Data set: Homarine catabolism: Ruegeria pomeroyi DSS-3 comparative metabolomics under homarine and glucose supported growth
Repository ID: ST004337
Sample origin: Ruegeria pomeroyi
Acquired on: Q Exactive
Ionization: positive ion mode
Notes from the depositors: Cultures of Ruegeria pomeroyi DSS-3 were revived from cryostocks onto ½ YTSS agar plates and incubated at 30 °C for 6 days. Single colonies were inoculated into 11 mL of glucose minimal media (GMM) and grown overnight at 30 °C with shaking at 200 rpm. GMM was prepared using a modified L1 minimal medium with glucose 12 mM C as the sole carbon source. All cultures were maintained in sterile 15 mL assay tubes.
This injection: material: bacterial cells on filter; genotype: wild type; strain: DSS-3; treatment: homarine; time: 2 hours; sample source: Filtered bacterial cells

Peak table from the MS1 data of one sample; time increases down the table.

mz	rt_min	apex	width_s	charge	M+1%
98.0606	12.40	8.6e4	13	-	-
135.0847	12.42	2.5e4	12	-	-
232.9686	12.43	1.7e4	9	-	-
216.9947	12.45	8.5e4	11	-	-
127.0253	12.45	7.0e4	10	-	-
277.0532	12.45	3.2e4	11	-	-
124.0066	12.45	2.3e4	12	-	-
238.9766	12.45	2.1e4	9	-	-
190.0573	12.45	2.0e4	12	-	-
60.0582	12.47	1.6e5	5	-	-
170.0119	12.47	7.3e4	12	-	-
195.0128	12.47	4.1e4	11	-	-
172.0244	12.47	2.3e4	10	-	-
258.0088	12.47	2.3e4	10	-	-
214.0573	12.47	2.0e4	8	-	-
258.0212	12.47	1.7e4	8	-	-
213.9758	12.49	2.6e4	11	-	-
251.0515	12.52	2.4e4	9	-	-
190.9928	12.54	7.0e4	11	-	-
250.1780	12.54	2.8e4	28	-	-
212.9747	12.54	2.4e4	7	-	-
232.0065	12.54	2.2e4	8	-	-
235.0926	12.55	3.7e4	12	-	-
234.9178	12.55	1.7e4	11	-	-
277.1396	12.60	2.0e4	14	-	-
60.0582	12.63	1.7e5	14	-	-
419.1610	12.65	2.2e4	13	-	-
399.1446	12.67	1.8e5	16	1	20
573.0806	12.67	2.0e4	10	-	-
138.0914	12.68	6.3e4	7	-	-
398.1244	12.68	1.7e4	9	-	-
371.1870	12.70	9.3e4	13	-	-
399.1278	12.70	7.6e4	14	-	-
141.0005	12.70	6.7e4	64	-	-
731.3016	12.70	3.9e4	10	-	-
379.1500	12.70	3.2e4	12	-	-
588.2341	12.70	2.6e4	11	-	-
376.1425	12.71	1.8e5	13	-	-
393.1199	12.71	1.3e5	13	-	-
417.1258	12.71	8.3e4	15	1	15
136.9710	12.71	2.7e4	75	-	-
127.0617	12.71	1.8e4	66	-	-
417.1563	12.71	1.8e4	16	-	-
440.1419	12.71	1.7e4	11	-	-
595.0619	12.71	1.6e4	14	-	-
171.0844	12.71	1.6e4	128	-	-
418.1598	12.73	1.5e5	13	-	-
461.1288	12.73	6.7e4	15	-	-
434.1376	12.73	6.2e4	12	-	-
433.1032	12.73	3.8e4	14	-	-
483.1108	12.73	2.8e4	12	-	-
337.1533	12.73	1.8e4	14	-	-
60.0582	12.75	1.8e5	17	-	-
439.1076	12.75	3.0e4	14	-	-
392.1163	12.75	2.2e4	10	-	-
420.1572	12.76	2.8e4	12	-	-
106.0529	12.81	2.0e4	19	-	-
138.0914	12.83	5.8e4	13	-	-
291.1187	12.88	1.7e5	11	1	14
315.9200	12.88	2.0e4	66	-	-
324.0592	12.88	1.7e4	10	-	-
89.0352	12.88	1.6e4	17	-	-
301.9775	12.89	2.1e4	19	-	-
82.0144	12.91	5.4e4	141	-	-
124.0041	12.91	3.3e4	92	-	-
274.0571	12.91	1.6e4	61	-	-
275.0912	12.92	1.7e4	119	-	-
300.8852	12.94	1.9e4	39	-	-
240.9184	12.94	1.8e4	65	-	-
300.9434	12.94	1.8e4	82	-	-
200.9748	12.94	1.6e4	10	-	-
220.0068	12.96	1.7e4	15	-	-
178.9928	12.97	5.2e4	13	-	-
197.1224	12.97	5.0e4	47	-	-
100.0249	12.97	2.7e4	100	-	-
140.9592	12.99	2.8e4	73	-	-
218.9365	13.01	3.4e4	82	-	-
506.1008	13.02	4.3e4	17	-	-
60.0582	13.06	1.7e5	5	-	-
138.0914	13.06	5.9e4	13	-	-
259.0084	13.06	2.2e4	68	-	-
106.0528	13.06	1.9e4	7	-	-
283.0191	13.06	1.7e4	17	-	-
399.8907	13.06	1.6e4	56	-	-
484.1171	13.07	1.8e5	16	1	21
60.0674	13.09	3.2e4	58	-	-
96.9578	13.11	3.6e4	91	-	-
258.9165	13.12	2.4e4	53	-	-
234.9180	13.12	1.9e4	70	-	-
60.0582	13.14	1.7e5	5	-	-
153.0908	13.14	2.1e4	120	-	-
188.9417	13.14	2.1e4	67	-	-
78.9564	13.15	4.8e4	72	-	-
168.9462	13.15	3.7e4	60	-	-
106.0530	13.17	2.0e4	40	-	-
165.0306	13.17	1.8e4	54	-	-
60.0582	13.19	1.7e5	6	-	-
143.0486	13.19	5.0e4	127	-	-
427.0954	13.19	3.5e4	18	-	-
264.9215	13.19	1.7e4	45	-	-
